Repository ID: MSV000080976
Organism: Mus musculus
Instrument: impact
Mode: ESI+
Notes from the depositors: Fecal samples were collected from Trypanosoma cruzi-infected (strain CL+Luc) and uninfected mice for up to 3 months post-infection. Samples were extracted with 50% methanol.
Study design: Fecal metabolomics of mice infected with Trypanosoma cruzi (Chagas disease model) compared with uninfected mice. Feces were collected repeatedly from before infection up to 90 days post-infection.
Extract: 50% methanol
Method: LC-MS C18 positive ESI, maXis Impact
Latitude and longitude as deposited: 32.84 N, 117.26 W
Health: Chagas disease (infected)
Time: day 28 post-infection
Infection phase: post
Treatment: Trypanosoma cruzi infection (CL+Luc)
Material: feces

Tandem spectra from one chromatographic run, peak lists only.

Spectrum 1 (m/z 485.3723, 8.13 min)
#ProductMz,Abundance
483.3823,100
482.3737,13
187.0430,11

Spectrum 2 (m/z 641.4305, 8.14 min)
#ProductMz,Abundance
641.4211,100
117.0966,12
621.3888,5
447.2969,5
175.1358,5
233.1781,4
505.3380,4
389.2178,4
505.3028,4
117.0592,4
157.1076,4
389.2526,3
133.0928,3
447.2576,3
612.4141,3
612.9169,3
157.1258,3
563.3419,3
371.2362,2
89.0646,2
135.1240,2
186.1304,2
421.2375,2
177.1133,2
582.2413,2
291.2271,2
175.1063,2
331.2133,2

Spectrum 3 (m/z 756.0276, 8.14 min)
#ProductMz,Abundance
175.1381,100
117.0974,96
157.1248,50
233.1802,48
103.0451,43
108.0919,40
115.0822,38
186.1326,38
681.4032,32
389.2573,31
99.0854,30
133.0922,24
752.4760,24
447.2964,21
391.1999,21
87.0519,20
739.4573,19
682.4044,18
711.9615,17
713.9585,16
137.1141,16
176.1405,15
449.2405,15
293.1696,15
679.4655,14
255.1586,14
331.2097,14
158.0793,14

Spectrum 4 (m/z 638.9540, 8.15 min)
#ProductMz,Abundance
117.0961,100
175.1363,84
117.0598,58
635.4387,49
581.2440,44
525.1772,43
563.3449,40
612.9159,39
389.2534,38
313.2054,36
389.2187,35
621.3736,33
621.4052,33
115.0826,33
99.0858,32
447.2568,32
87.0528,30
612.4167,29
637.3102,28
393.0943,27
637.4289,27
131.0744,26
157.1296,26
233.1809,25
505.2990,24
371.2356,23
133.0900,22
157.1099,21

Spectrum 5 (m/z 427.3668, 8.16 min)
#ProductMz,Abundance
165.0957,100
205.1268,19
177.0957,15
191.1116,14
163.1170,11
149.1018,10
166.0992,9
203.1114,9
137.1024,7
219.1400,6
189.0947,5
175.1154,4
135.1208,4
119.0888,4
189.1316,4
201.1304,4
217.1266,4
233.1586,3
179.1111,3
345.2886,3

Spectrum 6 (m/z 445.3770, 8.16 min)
#ProductMz,Abundance
165.0961,100
203.1097,16
205.1261,14
231.1426,14
166.0978,12
149.1010,11
163.1173,10
219.1436,10
177.0982,10
427.3607,10
191.1092,10
189.0971,6
428.3624,6
95.0940,6
289.2242,5
177.1317,5
109.1070,5
135.1208,5
179.1123,4
159.1262,4
206.1312,4
175.1179,4
188.1219,4
233.1580,4
345.2833,4
443.3098,4
97.0693,4
163.1553,4

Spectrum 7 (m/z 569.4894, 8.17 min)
#ProductMz,Abundance
235.2098,100
253.2204,87
217.2005,79
263.2414,65
281.2517,54
97.1073,49
135.1209,37
83.0927,35
147.1225,34
245.2312,33
161.1386,32
165.1324,32
109.1056,31
133.1063,31
121.1068,27
123.1226,27
567.3715,27
149.1377,25
153.1327,25
139.1192,21
151.1159,20
137.1381,19
111.1223,19
95.0915,18
175.1545,17
254.2230,17
179.1499,17
264.2461,16

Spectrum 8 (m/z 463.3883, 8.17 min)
#ProductMz,Abundance
165.0961,100
427.3603,23
205.1267,18
149.1016,12
163.1174,10
166.0990,10
191.1108,9
203.1124,9
177.0956,9
231.1417,8
428.3662,8
219.1434,6
137.1019,4
175.1160,4
217.1258,3
203.1475,3
206.1300,3

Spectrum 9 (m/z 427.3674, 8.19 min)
#ProductMz,Abundance
165.0963,100
149.1018,15
177.0965,13
163.1162,11
166.0995,10
191.1118,10
203.1109,10
205.1282,10
219.1436,6
175.1178,4
231.1423,4
137.1018,4
151.0817,4
109.1075,4
178.0988,4
189.0975,4
69.0780,4
83.0936,3
189.1307,3

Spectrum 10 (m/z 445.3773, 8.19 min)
#ProductMz,Abundance
165.0954,100
205.1262,26
177.0967,16
427.3596,13
149.1000,11
203.1121,10
166.0967,8
191.1135,7
109.0706,6
189.1316,6
219.1422,5
206.1279,5
83.0923,5
97.1082,5
175.1154,5
163.1177,5
203.1479,5
81.0781,5
443.3448,4
109.1048,4
231.1423,3
149.1394,3
151.0791,3
189.0961,3
97.0683,3
216.1202,3

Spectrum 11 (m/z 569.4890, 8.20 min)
#ProductMz,Abundance
253.2210,100
217.1997,88
235.2087,80
281.2505,63
263.2403,58
135.1218,55
147.1207,42
121.1064,42
245.2314,40
97.1068,38
151.1172,34
149.1385,33
179.1492,32
109.1072,31
111.1221,30
161.1356,30
137.1385,30
95.0912,30
165.1323,27
133.1073,24
151.1530,22
83.0913,22
163.1532,21
254.2236,21
264.2451,21
153.1316,19
167.1473,18
125.1019,18

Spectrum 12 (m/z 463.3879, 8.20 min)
#ProductMz,Abundance
165.0962,100
427.3585,21
205.1262,19
177.0961,17
166.0994,13
203.1107,12
191.1111,11
428.3625,9
149.1014,8
163.1164,8
231.1421,6
206.1306,6
219.1427,5
109.1067,5
345.2830,4
203.1481,4
137.1028,4
97.1079,4
217.1234,3
201.1334,3
175.1159,3
189.0941,3
289.2214,3
179.1104,3

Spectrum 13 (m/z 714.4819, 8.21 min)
#ProductMz,Abundance
117.0964,100
175.1376,72
593.3508,53
233.1785,50
389.2543,46
535.3098,45
87.0502,44
709.4338,37
651.3922,36
313.2045,35
157.1100,34
108.0918,33
477.2656,31
186.1279,31
361.1820,29
115.0812,27
447.3002,27
103.0446,26
419.2269,26
505.3365,21
331.2157,21
99.0880,18
172.0967,17
147.0706,17
710.4414,16
291.2213,16
371.2408,14
563.3801,14

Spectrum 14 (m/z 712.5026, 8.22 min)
#ProductMz,Abundance
117.0971,100
175.1377,80
233.1788,48
103.0439,37
157.1263,36
157.1104,33
447.2988,33
389.2515,30
709.4382,30
115.0815,28
651.3948,27
108.0924,26
87.0501,26
361.1819,24
186.1291,23
313.2030,22
593.3572,20
477.2715,19
177.1184,18
685.4659,17
331.2171,16
594.3588,15
133.0905,15
390.2556,15
99.0853,14
244.1714,13
535.3051,13
291.2222,12

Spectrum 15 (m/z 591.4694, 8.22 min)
#ProductMz,Abundance
591.4619,100
293.2111,16
117.0973,7
321.2451,6
115.0814,6
589.3806,5
175.1371,5
294.2179,4
133.0953,3
322.2519,3
103.0444,3
157.1246,3
371.2477,3

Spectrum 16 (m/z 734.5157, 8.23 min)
#ProductMz,Abundance
117.0969,100
233.1823,60
175.1363,47
157.1242,39
447.2958,34
108.0921,30
115.0806,29
730.9999,25
157.1098,25
99.0860,24
389.2520,24
579.3435,21
695.4251,20
505.3391,20
291.2235,19
313.2071,19
679.4616,19
637.3746,19
521.2945,18
159.1417,18
133.0908,17
331.2128,17
347.1706,17
194.1100,17
177.1169,16
563.3835,16
621.4162,16
613.4436,15

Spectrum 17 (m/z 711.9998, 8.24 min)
#ProductMz,Abundance
117.0963,100
175.1381,81
709.4402,37
157.1253,34
99.0872,34
477.2675,31
651.3981,30
233.1789,30
389.2574,29
419.2297,27
157.1082,26
103.0449,26
447.2967,24
361.1827,23
133.0915,23
115.0808,22
87.0502,21
137.1132,20
147.0723,18
593.3550,17
108.0914,17
505.3456,17
535.3148,15
331.2132,15
652.3984,15
186.1287,14
708.4747,14
371.2394,14

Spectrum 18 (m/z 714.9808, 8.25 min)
#ProductMz,Abundance
117.0970,100
175.1390,87
709.4320,71
651.4038,56
447.2932,53
233.1772,51
87.0491,50
477.2644,49
419.2294,47
535.3054,46
186.1295,43
361.1861,42
505.3365,41
157.1109,40
103.0438,40
177.1196,40
593.3566,38
115.0818,35
389.2537,32
89.0664,25
331.2115,25
685.9783,23
371.2447,22
131.0751,20
255.1615,19
420.2314,19
390.2505,19
108.0941,19

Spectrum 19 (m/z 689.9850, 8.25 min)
#ProductMz,Abundance
117.0973,100
175.1383,81
157.1273,65
186.1280,45
99.0873,41
233.1777,38
433.2401,37
665.4089,37
161.0850,36
375.2040,35
108.0932,33
607.3702,32
184.0748,30
389.2509,30
549.3205,29
115.0813,27
331.2142,27
89.0649,26
313.2034,23
447.3015,23
563.3741,21
103.0439,21
491.2851,21
118.1019,20
492.2970,19
371.2485,19
215.1711,18
144.0825,18

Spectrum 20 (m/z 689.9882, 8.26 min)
#ProductMz,Abundance
117.0962,100
103.0445,47
108.0914,40
157.1275,40
175.1389,36
447.2954,34
491.2919,28
607.3684,28
186.1305,28
665.4117,27
99.0871,27
371.2413,25
433.2442,22
505.3337,22
133.0916,22
233.1763,20
331.2112,19
389.2531,19
549.3239,19
157.1080,16
161.0854,16
686.4695,16
313.2004,16
87.0502,16
375.1968,15
137.1118,14
184.0760,14
177.1188,13

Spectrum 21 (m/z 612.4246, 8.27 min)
#ProductMz,Abundance
612.4163,100
117.0964,14
505.3383,10
447.2957,10
563.3730,6
175.1378,6
583.3333,6
233.1779,5
610.3415,5
331.2137,5
313.2050,5
157.1287,5
303.2318,5
609.3520,4
389.2471,4
186.1260,3
133.0907,3
157.1103,3
177.1170,3
115.0807,3
448.2769,3
371.2365,3
429.2878,3
487.3184,2
389.2200,2
131.0755,2
99.0865,2
506.3111,2

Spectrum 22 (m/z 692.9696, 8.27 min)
#ProductMz,Abundance
117.0963,100
175.1382,76
157.1269,59
433.2441,53
665.4093,52
103.0455,51
87.0506,47
157.1114,41
447.2929,40
133.0941,34
663.4528,33
505.3335,33
549.3243,33
491.2779,28
691.4264,27
177.1170,27
607.3672,26
375.2082,25
389.2550,25
99.0863,25
233.1808,25
331.2149,25
313.2096,23
161.0871,23
115.0787,22
550.3311,20
144.0802,19
563.3775,19

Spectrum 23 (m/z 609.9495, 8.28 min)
#ProductMz,Abundance
117.0968,100
175.1398,74
389.2578,65
447.2961,55
505.3349,54
303.2323,35
563.3847,34
177.1190,31
87.0503,31
313.2004,31
606.7176,31
606.3898,30
157.1301,29
108.0914,28
525.2853,28
233.1774,27
429.2852,26
331.2101,25
371.2414,25
255.1559,25
157.1073,24
99.0861,23
115.0801,22
186.1299,21
304.2430,21
448.2949,21
121.1082,19
506.3445,18

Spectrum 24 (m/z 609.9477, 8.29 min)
#ProductMz,Abundance
117.0963,100
447.2960,73
389.2563,60
175.1379,57
233.1798,43
563.3851,42
331.2126,38
505.3391,37
115.0814,33
313.2038,32
177.1206,29
303.2353,29
606.7199,27
131.0771,22
89.0658,22
448.3019,21
583.3336,21
99.0862,21
607.0579,20
87.0510,19
445.2770,18
255.1598,18
133.0905,18
506.3355,16
371.2483,16
291.2288,16
157.1252,16
545.3671,15

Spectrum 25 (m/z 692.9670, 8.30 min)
#ProductMz,Abundance
117.0971,100
99.0872,51
663.4507,45
133.0904,45
87.0501,38
175.1372,36
184.0807,35
491.2883,33
549.3203,28
233.1779,27
131.0761,27
389.2629,25
433.2534,24
157.1257,24
447.3020,23
505.3369,22
157.1098,21
375.2021,21
144.0813,20
177.1177,20
313.2009,18
665.3893,18
291.2235,17
115.0802,17
390.2571,17
607.3642,16

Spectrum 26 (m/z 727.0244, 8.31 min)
#ProductMz,Abundance
117.0961,100
175.1371,63
115.0812,41
108.0928,36
99.0838,29
306.2841,28
157.1296,27
87.0490,27
137.1122,25
233.1813,24
255.1617,20
505.3395,19
725.4540,18
507.3189,16
116.0822,16
563.3735,15
623.3962,15
291.2252,14
157.1115,13
101.1052,12
724.4467,12

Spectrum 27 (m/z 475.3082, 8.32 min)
#ProductMz,Abundance
307.1151,100
251.0510,73
363.1738,50
364.1764,25
308.1163,20
147.1214,11
473.3093,11
419.2392,6
95.0929,5

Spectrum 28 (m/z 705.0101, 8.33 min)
#ProductMz,Abundance
117.0964,100
131.0769,67
184.0787,66
175.1366,44
157.1092,34
108.0913,32
670.4392,29
389.2539,28
115.0807,27
695.4552,23
176.1410,23
89.0667,22
233.1789,21
133.0907,20
191.1341,20
703.4539,20
593.3582,17
701.5051,17

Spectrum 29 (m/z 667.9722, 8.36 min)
#ProductMz,Abundance
665.1050,100
175.1389,91
117.0971,75
233.1780,56
389.2500,46
99.0854,44
87.0509,42
665.4743,41
664.7560,38
108.0927,34
389.2223,33
447.2639,33
117.0616,31
665.4169,30
157.1277,29
133.0908,27
505.3103,26
371.2429,25
563.3793,23
623.3923,21
664.4770,21
151.0894,20

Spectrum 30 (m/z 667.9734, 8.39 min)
#ProductMz,Abundance
117.0963,100
665.0952,59
664.7689,54
175.1371,37
157.1273,31
665.4565,29
505.3030,28
389.2205,27
99.0826,24
108.0912,24
665.4161,23
447.2908,21
313.2000,21
563.3422,19
505.3382,19
664.4470,19
610.0887,16
448.3012,14
132.1078,13
665.7545,13
157.1041,12
372.2531,12
133.0886,12

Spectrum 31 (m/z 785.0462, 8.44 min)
#ProductMz,Abundance
117.0961,100
175.1375,74
233.1794,49
157.1271,45
115.0812,36
781.5234,35
157.1081,30
99.0848,27
782.0245,27
87.0510,25
389.2539,24
103.0444,22
447.2975,20
108.0921,20
505.3358,18
781.0250,17
176.1423,17
623.3576,17
739.4425,17
333.1560,16
215.1687,16
215.1496,15
133.0897,15
207.1290,15
331.2129,14
235.1236,14
291.2222,14
293.1661,14

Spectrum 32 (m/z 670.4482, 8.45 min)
#ProductMz,Abundance
670.4402,100
117.0972,15
175.1370,13
447.2559,11
447.2921,10
87.0500,6
157.1103,6
233.1814,5
331.1756,5
99.0879,4
186.1288,4
389.2500,4

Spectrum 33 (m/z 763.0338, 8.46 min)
#ProductMz,Abundance
175.1380,100
117.0968,87
233.1807,60
157.1101,43
447.2869,36
157.1277,34
313.2061,26
753.4576,26
695.4334,25
103.0442,24
405.2115,23
115.0824,23
99.0862,22
389.2560,21
637.3810,21
505.3312,19
186.1305,18
759.8608,18
191.0959,18
463.2560,16
165.0880,16
563.3798,16
754.4584,15
760.0109,15
579.3378,15
108.0916,14
291.2201,14
302.2078,14

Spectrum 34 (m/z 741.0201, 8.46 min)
#ProductMz,Abundance
117.0967,100
175.1375,95
389.2545,47
99.0871,45
447.2969,37
157.1261,35
186.1301,30
709.4360,29
115.0807,28
157.1119,28
233.1756,28
535.3175,27
419.2284,26
176.1417,25
313.2049,23
505.3420,23
108.0923,23
205.1134,22
137.1127,21
467.3145,21
563.3851,21
291.2213,21
679.4575,21
409.2687,20
651.3970,19
101.1020,19
87.0504,19
593.3503,19

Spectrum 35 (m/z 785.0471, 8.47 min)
#ProductMz,Abundance
117.0971,100
781.5244,68
175.1383,65
782.0314,46
157.1277,37
186.1304,36
781.0237,35
108.0924,33
447.2963,31
99.0865,25
147.0712,25
404.1605,24
313.2034,20
565.3289,20
681.4092,19
233.1812,19
187.1026,18
133.0912,18
115.0823,18
116.0833,17
386.2458,17
89.0658,17
103.0419,15
391.1967,15
387.2322,15
215.1658,14
739.4380,14
782.5312,14

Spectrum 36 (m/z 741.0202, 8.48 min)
#ProductMz,Abundance
117.0961,100
175.1392,75
99.0867,38
233.1802,37
108.0910,36
103.0461,31
389.2560,28
447.2923,26
505.3370,24
157.1274,24
535.3135,22
205.1104,22
651.3924,22
87.0501,21
709.4331,21
467.3104,20
593.3491,19
157.1086,19
186.1286,19
331.2108,17
137.1111,16
679.4548,15
133.0925,14
477.2708,14
361.1855,14
215.1540,13
115.0802,13
371.2491,13

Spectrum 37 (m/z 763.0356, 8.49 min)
#ProductMz,Abundance
175.1371,100
117.0970,96
157.1273,57
233.1786,54
103.0453,47
759.5106,39
87.0501,35
291.2195,32
99.0823,27
115.0825,27
186.1320,27
637.3771,26
389.2490,24
331.2090,23
753.4589,23
405.2118,23
579.3287,21
108.0936,20
371.2413,20
505.3335,20
521.2944,19
463.2484,18
137.1138,18
754.4621,18
621.4206,16
191.0979,16
759.8628,16
695.4219,15

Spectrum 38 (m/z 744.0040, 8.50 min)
#ProductMz,Abundance
175.1374,100
117.0959,93
505.3391,42
709.4388,40
389.2548,40
186.1308,39
331.2163,38
593.3523,38
313.2047,37
157.1283,37
447.2916,37
419.2269,32
87.0502,31
233.1805,31
99.0868,31
651.3910,27
535.3087,25
477.2726,24
563.3790,23
215.1492,22
115.0812,21
710.4479,20
390.2569,20
429.2861,19
157.1076,18
652.4003,18
147.0709,18
361.1884,17

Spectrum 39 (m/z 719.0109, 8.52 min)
#ProductMz,Abundance
117.0966,100
175.1368,75
157.1286,61
108.0909,52
389.2538,42
115.0815,41
87.0500,40
184.0794,32
233.1783,32
103.0446,27
447.2991,26
375.2014,26
665.4161,26
186.1282,25
549.3301,22
607.3622,22
161.0866,21
313.2044,21
331.2184,21
505.3308,21
133.0925,19
491.2856,18
99.0859,18
179.1028,17
157.1103,17
371.2506,17
679.4664,16
563.3885,15

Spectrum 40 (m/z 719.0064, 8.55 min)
#ProductMz,Abundance
117.0969,100
175.1380,48
233.1781,43
157.1255,41
99.0880,39
375.2021,28
108.0922,25
184.0782,24
665.4113,24
115.0817,24
549.3199,23
133.0914,23
313.2009,23
491.2882,21
447.2948,21
389.2516,18
118.1025,17
563.3691,14
433.2432,14
186.1265,13
166.0973,13
505.3340,12
715.4808,12
429.2872,11
255.1590,11
607.3749,11
503.3117,11
158.1317,10

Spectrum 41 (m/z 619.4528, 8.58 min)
#ProductMz,Abundance
540.0066,100
117.0976,79
389.2513,75
477.9900,58
99.0887,56
175.1388,51
597.3497,47
447.2944,41
157.1103,39
415.9778,38
505.3348,37
115.0804,31
157.1284,31
299.1420,31
393.9738,30
563.3824,30
133.0918,30
475.9930,28
539.3131,28
455.2758,25
331.2154,24
177.1168,24
313.2014,24
166.0958,23
481.2642,22
455.9923,21
233.1846,18
503.3216,18

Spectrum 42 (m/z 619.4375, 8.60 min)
#ProductMz,Abundance
117.0962,100
540.0096,91
175.1387,84
389.2635,57
89.0672,54
133.0898,46
319.2278,44
477.9898,44
447.2943,41
233.1782,39
87.0497,37
597.3419,37
475.9953,34
144.0828,31
115.0808,31
313.1966,31
505.3368,30
455.9819,29
448.2968,26
157.1259,26
563.3765,25
616.5922,22
617.3809,22
541.8401,20
558.0263,20
177.1154,20
393.9746,20
99.0867,20

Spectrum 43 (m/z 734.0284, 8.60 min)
#ProductMz,Abundance
117.0969,100
175.1380,86
233.1804,52
157.1281,42
99.0864,34
186.1293,30
87.0505,29
115.0795,26
306.2836,26
131.0752,24
447.2928,24
133.0927,24
505.3348,22
389.2572,21
695.4564,20
621.4231,19
313.1997,18
331.2163,17
108.0930,16
137.1113,16
157.1070,16
521.3259,16
371.2365,15
101.1002,14
673.4373,14
563.3858,14
699.4564,13
405.2423,13

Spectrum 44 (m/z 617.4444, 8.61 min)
#ProductMz,Abundance
540.0063,100
389.2542,86
117.0984,85
157.1286,72
175.1380,68
99.0871,59
233.1809,59
558.0162,46
447.2861,43
615.4612,40
133.0907,38
615.7339,38
539.3007,37
597.3383,35
313.2079,35
87.0478,34
115.0828,34
484.3068,32
89.0667,30
505.3414,30
177.1152,28
477.9918,28

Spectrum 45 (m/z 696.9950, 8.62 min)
#ProductMz,Abundance
117.0963,100
175.1365,82
99.0867,57
233.1779,49
389.2479,45
505.2992,41
115.0808,41
447.2633,39
117.0598,35
563.3455,34
389.2240,34
679.4281,33
447.2923,30
621.3887,28
89.0663,28
175.1022,28
157.1265,27
177.1172,22
133.0892,22
87.0504,20
176.1429,20
331.2161,20
670.4689,18
306.2830,17
448.2931,15
186.1299,15
371.2449,15
108.0919,13

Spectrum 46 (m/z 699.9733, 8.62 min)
#ProductMz,Abundance
699.9628,100
117.0964,14
157.1259,10
563.3502,7
621.3860,7
447.2962,7
389.2580,6
447.2574,6
175.1387,6
505.3291,5
233.1815,5
505.3051,4
115.0815,4
186.1294,4
313.1986,4
306.2861,4
679.4315,4
389.2261,4
87.0503,3
117.0599,3
651.4374,3
255.1610,3
371.2480,3
175.1037,3
177.1226,3
291.2218,3
564.3547,3
419.2573,3

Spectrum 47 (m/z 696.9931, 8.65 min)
#ProductMz,Abundance
117.0969,100
175.1382,62
115.0807,48
133.0908,44
157.1268,43
389.2536,41
108.0917,40
233.1827,39
621.3849,36
389.2185,35
563.3445,34
117.0616,33
177.1162,32
447.2623,32
505.3374,29
693.4708,25
505.2975,22
670.4501,22
157.1097,22
291.2201,21
81.0373,21
371.2425,20
694.1170,19
313.2054,18
89.0652,18
635.4153,18
622.3884,18
255.1624,17

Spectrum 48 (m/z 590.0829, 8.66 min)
#ProductMz,Abundance
117.0969,100
447.2968,86
567.3414,70
175.1390,66
133.0921,59
393.2116,58
389.2543,58
331.2093,56
99.0870,52
451.2577,51
505.3346,48
563.3837,38
87.0496,38
157.1298,38
587.5546,37
429.2891,34
498.3137,33
89.0642,31
115.0817,28
313.2018,28
108.0885,27
371.2483,27
509.2915,26
587.0394,26
390.2593,26
177.1313,25
382.2266,23
103.0440,23

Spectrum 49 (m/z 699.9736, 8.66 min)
#ProductMz,Abundance
175.1387,100
117.0957,81
389.2552,79
505.3380,49
99.0860,47
447.2927,46
447.2603,44
698.4448,44
389.2231,41
563.3430,41
639.7708,39
133.0920,38
157.1290,37
679.4194,34
505.3064,32
157.1066,32
131.0763,27
233.1768,25
698.1051,24
331.2137,23
621.3775,22
313.2029,21
371.2396,21
622.3828,21
184.0801,20
306.2868,20
176.1429,19
448.2924,18

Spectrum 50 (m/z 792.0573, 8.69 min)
#ProductMz,Abundance
117.0963,100
175.1379,71
389.2552,50
233.1790,47
157.1081,34
115.0809,33
108.0923,31
695.4302,30
157.1260,29
99.0851,28
753.4670,27
505.3409,27
521.2937,27
103.0459,24
186.1282,23
447.2924,22
579.3334,18
166.1352,18
788.0263,18
133.0898,17
637.3848,17
788.5336,17
137.1107,17
463.2581,17
291.2195,16
87.0495,16
215.1500,15
234.1819,15

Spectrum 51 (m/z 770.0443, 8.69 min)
#ProductMz,Abundance
117.0971,100
175.1385,94
233.1800,42
186.1296,30
389.2567,30
157.1277,29
593.3589,28
709.4346,28
108.0931,26
447.2960,26
103.0454,25
115.0814,25
767.4750,24
99.0864,23
87.0512,22
651.3945,22
563.3763,20
137.1129,19
205.1136,19
535.3158,17
477.2722,16
147.0711,16
768.4871,15
652.3954,14
505.3349,14
361.1939,13
710.4435,13
118.0995,12
